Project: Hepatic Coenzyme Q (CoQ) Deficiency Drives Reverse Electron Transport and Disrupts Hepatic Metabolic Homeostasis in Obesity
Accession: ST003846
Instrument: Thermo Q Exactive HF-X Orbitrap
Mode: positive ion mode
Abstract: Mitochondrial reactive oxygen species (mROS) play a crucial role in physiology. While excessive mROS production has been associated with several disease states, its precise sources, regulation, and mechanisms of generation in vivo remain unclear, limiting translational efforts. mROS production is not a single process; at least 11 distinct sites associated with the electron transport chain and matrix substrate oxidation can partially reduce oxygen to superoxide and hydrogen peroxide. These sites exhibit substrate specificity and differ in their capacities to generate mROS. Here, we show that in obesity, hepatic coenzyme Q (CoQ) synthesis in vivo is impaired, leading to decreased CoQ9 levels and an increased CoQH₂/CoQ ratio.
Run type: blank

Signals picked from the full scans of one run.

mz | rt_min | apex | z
181.033 | 0.67 | 1.2e5 | -
198.989 | 0.74 | 2.4e5 | -
199.001 | 0.88 | 2.8e5 | -
147.984 | 0.96 | 9.5e4 | -
776.233 | 1.08 | 2.0e5 | 1
817.260 | 1.08 | 6.2e4 | -
743.241 | 1.08 | 5.9e4 | -
371.102 | 1.10 | 5.6e5 | -
628.196 | 1.10 | 4.6e5 | -
554.177 | 1.10 | 4.5e5 | 1
680.481 | 1.10 | 3.0e5 | 1
702.214 | 1.10 | 2.9e5 | 1
536.166 | 1.10 | 2.4e5 | 1
663.455 | 1.10 | 2.1e5 | 1
445.120 | 1.10 | 1.8e5 | 1
721.508 | 1.10 | 1.4e5 | 1
420.332 | 1.10 | 1.3e5 | -
355.070 | 1.10 | 1.3e5 | 1
637.495 | 1.10 | 1.2e5 | -
372.100 | 1.10 | 1.1e5 | -
537.150 | 1.10 | 1.1e5 | -
559.132 | 1.10 | 1.1e5 | 1
850.252 | 1.10 | 1.0e5 | 1
373.098 | 1.10 | 8.2e4 | -
583.378 | 1.10 | 6.7e4 | -
610.185 | 1.10 | 5.9e4 | 1
924.271 | 1.10 | 5.8e4 | 1
633.151 | 1.10 | 5.7e4 | -
595.203 | 1.10 | 5.5e4 | -
248.059 | 1.10 | 5.1e4 | -
685.436 | 1.10 | 4.2e4 | -
521.119 | 1.10 | 4.2e4 | -
291.180 | 1.12 | 5.3e5 | 1
223.064 | 1.12 | 4.4e5 | -
389.112 | 1.12 | 4.3e5 | 1
297.083 | 1.12 | 4.2e5 | -
463.131 | 1.12 | 3.6e5 | 1
205.086 | 1.12 | 3.0e5 | -
411.094 | 1.12 | 2.2e5 | -
313.144 | 1.12 | 2.0e5 | 1
